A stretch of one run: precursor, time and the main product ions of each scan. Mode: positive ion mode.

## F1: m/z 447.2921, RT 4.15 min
- Minor (≤ 10 %): 369.8918; 255.9190; 241.1640
- Intermediate (10–50 %): 428.1483; 395.7491; 390.2372; 351.0822; 338.3819; 331.8783; 326.1886; 320.2774; 294.9232; 281.8706; 267.0703; 264.0604; 256.7475; 255.8108; 253.9266; 247.0222; 215.0207; 213.0872; 210.0620; 196.0787; 179.8576; 166.0917; 151.0019; 136.0265
- Dominant (> 50 %): 447.2959

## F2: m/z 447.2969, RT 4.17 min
- Intermediate (10–50 %): 385.2519; 210.7634
- Dominant (> 50 %): 445.2580; 444.2423; 443.3618; 442.1599; 414.7386; 392.0161; 390.8899; 390.2644; 388.8542; 359.0400; 346.9474; 331.2258; 321.0756; 317.1185; 312.9184; 275.1182; 268.0729; 267.1092; 254.9233; 253.0487; 236.0818; 225.1145; 178.0869; 153.0657; 135.9707; 132.9864

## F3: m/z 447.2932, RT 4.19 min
- Intermediate (10–50 %): 431.1428; 391.1927; 354.0566; 349.2048; 343.2831; 341.2542; 341.2095; 322.6822; 292.9028; 291.0562; 278.1735; 272.8679; 249.1347; 241.0895; 231.1203; 231.0871; 227.9272; 216.8747; 214.9592; 202.0030; 183.0262; 182.0689; 180.0336; 155.0518; 151.0703; 148.0933; 146.1018
- Dominant (> 50 %): 447.2906

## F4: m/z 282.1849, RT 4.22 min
- Minor (≤ 10 %): 184.1804
- Intermediate (10–50 %): 250.1220; 234.9515; 214.9970; 212.1350; 211.1187; 210.1263; 204.0192; 198.1294; 193.9771; 185.1165; 177.0842; 171.1022; 169.0828; 168.0801; 167.1808; 167.0676; 156.0837; 129.0701; 113.9632; 104.0659; 93.8993; 89.0945; 71.8829; 65.0233; 52.0583
- Dominant (> 50 %): 184.1132; 154.0659

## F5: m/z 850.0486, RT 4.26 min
- Intermediate (10–50 %): 810.0168; 809.0598; 808.9965; 732.0462; 698.6875; 697.0156; 695.0779; 656.2399; 655.9748; 645.8548; 607.3822; 588.9922; 586.9171; 567.3287; 546.7223; 526.6890; 520.9949; 469.9881; 454.9313; 329.9482; 266.9171; 248.1525; 236.1673; 132.9795
- Dominant (> 50 %): 807.9979; 635.3870; 563.9442; 226.0112

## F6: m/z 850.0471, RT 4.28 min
- Intermediate (10–50 %): 816.3398; 809.9719; 809.0465; 808.9902; 808.0981; 807.7926; 695.9811; 676.0319; 675.9491; 663.6846; 655.9750; 654.7777; 636.9736; 626.2444; 622.7728; 588.8428; 557.8779; 543.9756; 530.8356; 528.5728; 492.9138; 376.8175; 344.9262; 326.2819; 313.9896; 287.2152; 248.9247
- Dominant (> 50 %): 808.0105

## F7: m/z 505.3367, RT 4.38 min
- Intermediate (10–50 %): 484.8298; 478.6834; 470.9681; 454.1803; 449.1679; 445.2242; 392.8083; 386.3932; 362.9044; 358.1541; 349.0673; 320.8650; 307.9074; 305.6972; 303.1622; 287.1544; 249.1536; 248.0992; 239.1466; 203.1078; 186.0136; 170.9045; 165.0262; 155.0790; 153.0902; 150.0909; 140.1330
- Dominant (> 50 %): 505.3362

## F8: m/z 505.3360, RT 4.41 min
- Minor (≤ 10 %): 503.1783; 463.2084; 459.2632; 428.8297; 412.4071; 403.3072; 386.9529; 362.8817; 349.0190; 343.6963; 333.2027; 329.2039; 328.8646; 328.3919; 324.8669; 323.2081; 307.2059; 305.8956; 284.1472; 270.0217; 251.1872; 248.2791; 215.2161; 189.0444; 177.1505; 170.1378; 133.0828
- Dominant (> 50 %): 505.3338

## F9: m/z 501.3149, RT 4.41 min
- Intermediate (10–50 %): 400.8010; 350.3961; 302.0405
- Dominant (> 50 %): 499.3284; 457.1415; 410.8363; 392.8360; 358.8363; 357.8605; 345.9692; 341.2433; 335.2403; 321.2003; 315.1827; 313.2071; 305.6972; 299.1419; 278.9974; 265.8452; 222.0937; 221.1781; 188.0496; 179.0075; 139.0748; 124.0771

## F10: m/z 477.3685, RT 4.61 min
- Minor (≤ 10 %): 303.1310
- Intermediate (10–50 %): 475.4145; 475.3370; 475.2539; 474.2695; 452.7775; 434.0240; 349.0413; 347.0251; 342.8518; 341.2455; 290.0859; 253.1784; 252.1755; 251.2314; 251.1798; 249.7635; 243.7608; 235.0340; 222.1857; 194.0826; 193.0083; 124.9010; 63.0580
- Dominant (> 50 %): 250.1768

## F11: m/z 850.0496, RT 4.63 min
- Intermediate (10–50 %): 811.0035; 809.0164; 807.9287; 796.7550; 731.7830; 662.3166; 655.9703; 630.1307; 629.6961; 578.0408; 560.7777; 539.6721; 503.8933; 484.7996; 440.8510; 420.0737; 408.0779; 369.0118; 352.9231; 251.1843; 250.1790; 228.9140; 211.0959; 151.0410; 142.0741; 107.9656
- Dominant (> 50 %): 808.0002; 510.5092

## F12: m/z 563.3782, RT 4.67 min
- Minor (≤ 10 %): 560.2852; 555.3985; 547.8445; 542.1620; 538.3178; 530.1708; 506.7115; 500.4008; 488.3510; 470.1393; 449.3156; 430.9694; 428.8153; 425.2413; 394.4669; 384.0924; 373.2484; 355.6689; 338.9420; 332.2080; 307.8691; 284.1554; 281.7835; 257.7241; 250.1915; 250.1631; 191.1189
- Dominant (> 50 %): 563.3743

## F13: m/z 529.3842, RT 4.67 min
- Intermediate (10–50 %): 529.3876; 484.3628; 483.3742; 482.3978; 429.2935; 386.0530; 378.1128; 376.8831; 359.2701; 323.2260; 313.2106; 312.0669; 306.8955; 303.0168; 301.9713; 300.1445; 296.1101; 259.1895; 250.1681; 213.1713; 213.0667; 212.1815; 208.9757; 152.9893; 142.0432; 123.1139
- Dominant (> 50 %): 342.2605; 140.1436

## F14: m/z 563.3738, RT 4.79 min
- Intermediate (10–50 %): 555.3187; 505.3191; 477.0041; 458.7983; 454.9398; 452.8409; 389.1013; 380.1240; 373.9215; 348.8777; 331.3778; 325.0319; 317.8809; 315.9109; 307.8900; 304.0847; 287.0566; 284.9562; 282.0876; 228.1556; 225.0517; 217.8960; 208.7973; 193.0912; 156.9485; 90.9243
- Dominant (> 50 %): 563.3776; 561.3511

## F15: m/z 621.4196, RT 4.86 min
- Intermediate (10–50 %): 619.4153; 568.9557; 564.0622; 537.9897; 521.7992; 519.0795; 509.0392; 505.3234; 500.2626; 490.7860; 487.3308; 431.0642; 416.7959; 408.9343; 398.8468; 385.8143; 378.9723; 360.8485; 359.2510; 322.8931; 311.3289; 273.1441; 267.1090; 260.9130; 210.0819; 172.9086; 161.0213
- Dominant (> 50 %): 621.4143

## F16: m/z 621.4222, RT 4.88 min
- Minor (≤ 10 %): 590.7851; 575.4635; 564.0666; 563.8019; 521.4988; 508.9850; 505.1397; 489.5078; 487.3438; 471.2139; 445.2784; 444.3550; 436.0120; 409.8280; 394.0911; 350.1052; 350.0531; 331.2021; 330.1323; 316.9161; 307.1533; 242.8540; 202.9573; 200.1121; 190.9179; 182.8861; 145.0164
- Dominant (> 50 %): 621.4157

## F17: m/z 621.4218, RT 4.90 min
- Minor (≤ 10 %): 619.6270; 619.3942; 619.2852; 617.9635; 611.5188; 584.4071; 574.4565; 563.3814; 545.3452; 544.0028; 528.1786; 519.5236; 518.7572; 516.9863; 508.3565; 507.1770; 454.4981; 428.2834; 417.3077; 403.0670; 400.4142; 381.1993; 346.7208; 337.9933; 288.8869; 258.1106; 156.0793
- Dominant (> 50 %): 621.4174

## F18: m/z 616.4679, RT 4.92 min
- Intermediate (10–50 %): 553.0317; 395.0161; 326.6555; 301.9641; 155.0690
- Dominant (> 50 %): 613.3215; 603.8992; 589.4990; 574.0750; 561.4886; 557.8866; 544.1978; 497.6570; 492.8116; 455.8824; 445.7784; 424.7935; 413.2762; 386.1190; 374.1021; 336.1553; 315.1046; 287.0158; 250.1786; 237.0090; 223.0942; 175.1296

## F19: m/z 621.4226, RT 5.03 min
- Intermediate (10–50 %): 618.3207; 609.3806; 589.9687; 567.0446; 563.3633; 551.2881; 512.4040; 511.1388; 480.2090; 469.0914; 468.8242; 456.2316; 455.2119; 445.1909; 394.7241; 386.9374; 378.1130; 341.2324; 324.8814; 315.9713; 300.8864; 268.1576; 263.0555; 247.1284; 238.8944; 146.8535; 128.9527
- Dominant (> 50 %): 619.4012

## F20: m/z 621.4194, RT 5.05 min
- Intermediate (10–50 %): 619.2508; 618.3596; 574.1992; 547.2900; 539.0057; 522.9772; 509.8027; 509.0526; 490.4376; 484.7595; 476.8170; 472.7621; 470.1174; 442.0297; 416.0647; 389.9182; 384.8219; 372.9213; 369.1642; 312.8548; 308.8474; 282.8903; 257.9029; 242.0763; 216.0547; 190.1350; 121.0650
- Dominant (> 50 %): 619.4010

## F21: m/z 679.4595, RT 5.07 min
- Intermediate (10–50 %): 677.4293; 623.8854; 608.1132; 566.0256; 545.3477; 480.8412; 478.8444; 474.7636; 466.9080; 455.7806; 429.7677; 414.9126; 409.2362; 392.0040; 389.8711; 389.1758; 353.2219; 352.7059; 332.6760; 329.2399; 327.0659; 296.8228; 245.8253; 232.1623; 226.0859; 219.0874; 177.0604
- Dominant (> 50 %): 679.4504

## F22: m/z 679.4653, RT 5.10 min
- Minor (≤ 10 %): 667.9521; 654.8488; 639.0193; 621.4124; 605.5198; 598.7946; 592.9937; 588.7459; 463.7483; 442.1387; 429.2646; 427.0531; 411.0340; 372.2531; 356.8822; 316.7534; 309.1660; 293.9529; 287.9745; 286.9521; 264.1216; 258.9428; 255.0598; 250.9034; 210.1425; 204.8873; 158.9696
- Dominant (> 50 %): 679.4595

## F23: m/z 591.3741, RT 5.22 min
- Dominant (> 50 %): 578.8824; 547.3922; 545.3658; 487.3306; 466.2758; 448.8766; 442.4900; 429.2972; 402.7794; 387.8536; 377.1030; 368.4150; 362.1387; 348.8848; 346.1430; 345.2401; 320.9147; 307.1324; 301.0518; 296.2126; 283.0040; 249.1409; 216.0254; 205.1208; 155.0690; 140.0293; 129.9875; 73.8879

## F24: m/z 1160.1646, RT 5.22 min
- Intermediate (10–50 %): 1041.0952; 945.0184; 944.7247; 944.0175; 943.9738; 898.9655; 840.7722; 781.6297; 739.9830; 731.3996; 725.7052; 650.6836; 616.1681; 603.6548; 546.7452; 530.3995; 408.9622; 315.2213; 265.8742; 259.0547; 251.1208; 241.8100; 240.1670; 239.1218; 237.1469; 234.1437; 229.0793
- Dominant (> 50 %): 239.1628

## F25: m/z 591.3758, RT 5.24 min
- Intermediate (10–50 %): 589.4514; 588.4177; 564.1523; 545.3634; 503.3277; 487.3295; 480.0999; 475.2974; 450.3119; 440.8299; 429.3224; 420.8121; 388.2657; 385.4159; 381.0871; 378.1786; 311.1991; 285.0336; 283.1818; 269.0219; 242.9226; 213.1103; 213.0696; 144.9327; 140.0836; 133.0002; 123.0418
- Dominant (> 50 %): 591.3700

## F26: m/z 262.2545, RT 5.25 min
- Minor (≤ 10 %): 121.0892
- Intermediate (10–50 %): 260.2480; 218.1994; 202.1559; 199.9294; 191.1437; 190.1516; 178.1639; 177.1691; 177.1479; 176.1440; 134.9653; 134.9191; 128.1021; 120.8462; 106.0690; 89.0401
- Dominant (> 50 %): 262.2509; 107.0720

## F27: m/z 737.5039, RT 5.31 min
- Intermediate (10–50 %): 735.7612; 721.6313; 705.3425; 678.0616; 658.6997; 605.8430; 603.8508; 598.7654; 585.7748; 565.1264; 481.1687; 470.1392; 468.9230; 428.4444; 419.9224; 368.9121; 367.8310; 342.9255; 338.8833; 329.3014; 298.9595; 274.9299; 241.0803; 233.0791; 223.0557; 204.9357; 158.9646
- Dominant (> 50 %): 737.4976

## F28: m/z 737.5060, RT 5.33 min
- Minor (≤ 10 %): 731.5400; 706.6062; 690.4529; 658.5259; 657.1782; 629.2560; 625.0443; 605.7352; 590.2970; 557.8259; 538.4192; 481.8499; 474.9154; 452.8535; 442.9677; 442.8671; 442.1010; 389.2347; 331.2147; 285.0973; 280.9455; 273.1573; 221.0242; 156.9509; 107.9676; 92.0608
- Intermediate (10–50 %): 656.5202
- Dominant (> 50 %): 737.5032

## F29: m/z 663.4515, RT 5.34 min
- Intermediate (10–50 %): 570.0814; 568.9985; 541.1058; 531.1976; 496.2709; 496.1179; 494.2268; 493.2495; 463.3325; 434.9905; 433.8373; 430.9899; 351.0147; 342.0415; 308.0995; 304.1089; 302.1476; 260.9548; 252.0396; 250.0529; 245.7535; 241.1297; 237.9016; 125.9731
- Dominant (> 50 %): 551.3273; 495.2644; 439.1983; 194.0188

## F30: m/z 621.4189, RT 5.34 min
- Intermediate (10–50 %): 619.4095; 611.1452; 599.2426; 517.1541; 501.3628; 490.7948; 480.5881; 476.7606; 467.8073; 466.3363; 466.1429; 464.7645; 460.1891; 398.1436; 390.8660; 386.9410; 381.9888; 364.9547; 350.8917; 343.8180; 325.1071; 281.1757; 271.9514; 267.1643; 241.0833; 140.9541
- Dominant (> 50 %): 621.4188; 109.1121

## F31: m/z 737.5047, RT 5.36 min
- Minor (≤ 10 %): 735.9124; 735.4536; 729.4423; 721.8025; 615.7891; 573.0126; 571.7889; 565.1328; 560.4333; 482.0467; 447.3097; 443.1605; 435.2688; 413.7056; 410.3363; 408.8821; 385.8731; 365.1069; 352.2090; 331.2003; 257.0567; 241.8659; 217.0800; 213.1073; 175.0350; 158.9646; 135.0046
- Dominant (> 50 %): 737.5035

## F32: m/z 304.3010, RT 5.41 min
- Intermediate (10–50 %): 247.1345; 242.8852; 237.8648; 214.2419; 213.2446; 212.0887; 133.9728
- Dominant (> 50 %): 302.2827; 258.1299; 212.2372; 201.1327; 193.0967; 147.1091; 92.0615; 91.0576

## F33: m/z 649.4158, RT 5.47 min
- Intermediate (10–50 %): 612.8089; 604.4120; 603.3817; 546.3448; 491.3722; 478.9965; 476.6863; 464.2237; 442.3475; 436.8268; 429.0456; 408.7690; 391.1805; 369.3973; 365.8332; 355.9124; 344.2090; 307.1393; 274.1481; 271.1607; 226.9485; 212.0566; 209.0819; 172.0798; 156.0694; 147.1187; 95.0910
- Dominant (> 50 %): 649.4135

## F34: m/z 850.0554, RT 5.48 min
- Intermediate (10–50 %): 809.0214; 784.0184; 724.0010; 714.0159; 698.1082; 697.0043; 679.0253; 675.9918; 656.9736; 646.7649; 644.9844; 604.8092; 601.7393; 563.9814; 544.9455; 530.6423; 523.9332; 514.1752; 505.7526; 492.3035; 458.9556; 441.9625; 382.8253; 357.1338; 335.0286; 334.8975; 230.2193
- Dominant (> 50 %): 808.0002

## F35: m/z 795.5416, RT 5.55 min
- Minor (≤ 10 %): 748.4753; 538.7750; 523.0731; 469.3368; 433.0501
- Intermediate (10–50 %): 733.3876; 697.7618; 695.8705; 616.9798; 611.2339; 605.0937; 594.8027; 576.2473; 574.9723; 567.1248; 566.7457; 560.0798; 556.6843; 532.7446; 525.8716; 486.7731; 462.0653; 341.8648; 292.8484; 266.9659; 259.0581; 226.9427
- Dominant (> 50 %): 795.5395

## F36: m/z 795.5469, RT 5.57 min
- Minor (≤ 10 %): 793.2809; 490.8347; 449.9319
- Intermediate (10–50 %): 760.8265; 756.2769; 731.0398; 705.7603; 696.9001; 675.0127; 635.2416; 533.7284; 525.9586; 516.4033; 490.2749; 487.1071; 472.8404; 465.1939; 450.8611; 409.2888; 374.8998; 356.1871; 343.1247; 311.1289; 288.0793; 284.8723; 256.1577; 128.9572
- Dominant (> 50 %): 795.5468

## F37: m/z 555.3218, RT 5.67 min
- Intermediate (10–50 %): 553.4492; 538.3319; 463.3072; 450.0080; 418.7978; 408.4840; 407.8206; 396.7948; 391.2756; 371.8156; 365.1641; 362.2415; 307.1598; 290.1572; 288.2281; 288.1571; 278.7948; 275.1347; 274.9829; 271.1841; 233.7726; 225.1355; 177.0288; 111.0731; 104.9470; 95.0135
- Dominant (> 50 %): 289.1535; 233.0909

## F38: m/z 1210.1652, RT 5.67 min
- Minor (≤ 10 %): 969.2364; 918.4052; 898.6744; 838.9333; 830.2798; 808.3133; 755.0461; 376.9297; 308.1731; 307.1696; 293.2165; 290.1878; 226.9520; 220.2557; 175.2195; 175.0535
- Intermediate (10–50 %): 943.9370; 942.5189; 763.8657; 685.4727; 438.3430; 291.1630; 290.1591; 250.1821; 233.0867; 120.8987; 91.9024
- Dominant (> 50 %): 289.1536

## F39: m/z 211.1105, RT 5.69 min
- Intermediate (10–50 %): 198.0931; 179.0842; 128.9979
- Dominant (> 50 %): 171.1075; 169.0777; 136.9331; 118.9154

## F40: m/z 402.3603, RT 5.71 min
- Minor (≤ 10 %): 300.8967; 284.9160; 283.8387; 203.9227; 203.1731; 186.1468; 160.1160; 107.9697
- Intermediate (10–50 %): 387.2428; 386.2486; 341.2213; 296.1376; 284.2683; 278.1736; 274.2242; 200.9776; 196.8262; 184.9728; 175.8681; 175.0298; 149.1342; 139.9705; 129.9831; 123.1412; 93.0757; 77.9525
- Dominant (> 50 %): 283.2632

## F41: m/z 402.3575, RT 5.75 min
- Minor (≤ 10 %): 285.8338; 193.0497
- Intermediate (10–50 %): 400.3110; 399.2683; 357.2094; 356.0442; 344.6636; 338.9016; 337.9167; 303.8869; 299.0800; 296.1237; 295.1997; 294.0587; 290.9136; 273.7465; 242.1693; 231.0266; 203.0567; 192.1465; 173.1076; 147.1188; 145.0908; 123.1190; 123.0815
- Dominant (> 50 %): 283.2628

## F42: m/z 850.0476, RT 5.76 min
- Intermediate (10–50 %): 846.5474; 772.2875; 750.6273; 735.3775; 693.9708; 691.7443; 686.4362; 670.2839; 663.5455; 618.3447; 595.0403; 556.0784; 546.3544; 451.9474; 448.6996; 418.8502; 413.9482; 369.1566; 361.1585; 331.1964; 206.9206
- Dominant (> 50 %): 809.0123; 807.9954; 572.8360; 470.8124; 261.9587; 187.1227; 185.1216

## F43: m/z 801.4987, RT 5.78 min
- Intermediate (10–50 %): 726.5045; 690.4155; 687.1039; 681.6628; 656.6884; 621.8091; 575.8219; 540.7446; 537.3805; 533.1442; 522.8316; 501.7727; 470.7347; 463.2693; 463.1868; 451.9348; 408.4031; 348.1753; 347.1547; 285.8236; 262.1005; 260.0649; 252.8997; 234.1985; 147.1188; 133.9751; 121.0913
- Dominant (> 50 %): 801.5005

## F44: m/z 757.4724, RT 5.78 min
- Minor (≤ 10 %): 691.7078; 618.7161; 513.0615; 132.8509
- Intermediate (10–50 %): 602.9852; 547.8069; 523.6739; 489.1345; 488.7245; 479.8815; 477.0386; 471.1018; 463.1354; 457.8352; 425.3149; 405.1717; 390.1855; 372.1492; 347.1658; 343.9507; 256.9130; 244.9678; 239.1619; 198.9454; 189.9238; 181.7924; 133.0827
- Dominant (> 50 %): 757.4728

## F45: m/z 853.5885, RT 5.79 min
- Intermediate (10–50 %): 851.2293; 809.0369; 808.9973; 699.7292; 694.9780; 675.9965; 674.0198; 655.9847; 632.2600; 609.1000; 574.1468; 531.9960; 523.7741; 502.8344; 492.9488; 487.9901; 481.1118; 470.3073; 457.7670; 456.7924; 411.9503; 357.1528; 232.9788; 230.9357; 226.9486; 158.9620; 129.9898
- Dominant (> 50 %): 853.5826

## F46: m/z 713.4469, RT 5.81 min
- Minor (≤ 10 %): 711.5724; 674.3457; 641.3380; 568.8230; 557.1212; 529.6439; 516.8873; 490.1867; 481.7933; 464.2685; 461.7874; 344.9705; 331.1858; 321.2360; 315.1791; 303.1484; 288.1637; 269.2172; 259.1158; 230.1109; 227.1317; 199.1000; 167.0085; 155.0691; 129.9899
- Intermediate (10–50 %): 465.1649; 318.9250
- Dominant (> 50 %): 713.4421

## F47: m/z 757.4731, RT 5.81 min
- Intermediate (10–50 %): 727.0737; 709.9010; 647.3326; 641.1292; 627.5599; 595.2155; 594.4825; 569.1031; 506.8593; 493.8332; 488.8084; 478.7662; 471.0675; 465.1681; 442.3187; 424.2445; 420.2488; 407.2779; 372.1763; 370.7953; 367.2244; 362.1579; 333.2390; 303.0340; 297.1041; 243.9410; 151.1877
- Dominant (> 50 %): 757.4714

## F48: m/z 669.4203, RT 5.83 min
- Minor (≤ 10 %): 557.3059; 553.8705; 499.2840; 498.9416; 460.1680; 428.8937; 424.1913; 420.2489; 384.8964; 335.2295; 318.6906; 316.1941; 315.1792; 288.1570; 287.1679; 250.1758; 243.1211; 237.9018; 228.1317; 199.7859; 186.0843; 169.0881
- Intermediate (10–50 %): 472.7798; 214.1197; 200.1095; 144.0690; 102.1420
- Dominant (> 50 %): 669.4188

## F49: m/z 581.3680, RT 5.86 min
- Minor (≤ 10 %): 550.9279; 520.1910; 510.2806; 509.2637; 478.1957; 469.2341; 439.5019; 436.8397; 425.1672; 349.1639; 347.1733; 286.7868; 271.1544; 263.0003; 259.9719; 251.0326; 218.8959; 215.0848; 213.0463; 179.0256; 175.0376; 170.0936; 140.0840; 99.0381
- Intermediate (10–50 %): 356.9272; 246.1093; 244.1306
- Dominant (> 50 %): 581.3651

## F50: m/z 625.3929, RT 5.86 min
- Intermediate (10–50 %): 623.4074; 623.3686; 556.0270; 553.3129; 470.9896; 420.2323; 391.1769; 371.1594; 367.1366; 365.1486; 362.2146; 350.8805; 313.2281; 311.8980; 308.9595; 287.1451; 267.0667; 259.1158; 240.9257; 220.9406; 199.0915; 171.0540; 170.8316; 155.0716; 141.0486; 118.1267; 113.0543
- Dominant (> 50 %): 625.3894

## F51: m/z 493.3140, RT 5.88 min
- Minor (≤ 10 %): 483.2532; 449.4503; 447.7431; 400.0838; 375.4623; 366.8314; 362.6692; 362.3130; 359.2471; 351.8578; 351.1041; 339.0590; 290.0824; 287.1407; 250.1787; 218.0692; 215.0933; 214.1137; 208.8749; 184.0994; 172.0668; 171.0677; 170.0806; 155.0715; 111.0415; 106.8742
- Intermediate (10–50 %): 307.0069
- Dominant (> 50 %): 493.3131

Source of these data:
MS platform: maXis
This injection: extract: methanol; dose: 10 µM; run type: standard
Data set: NIH Pharmacologically Active Library
Repository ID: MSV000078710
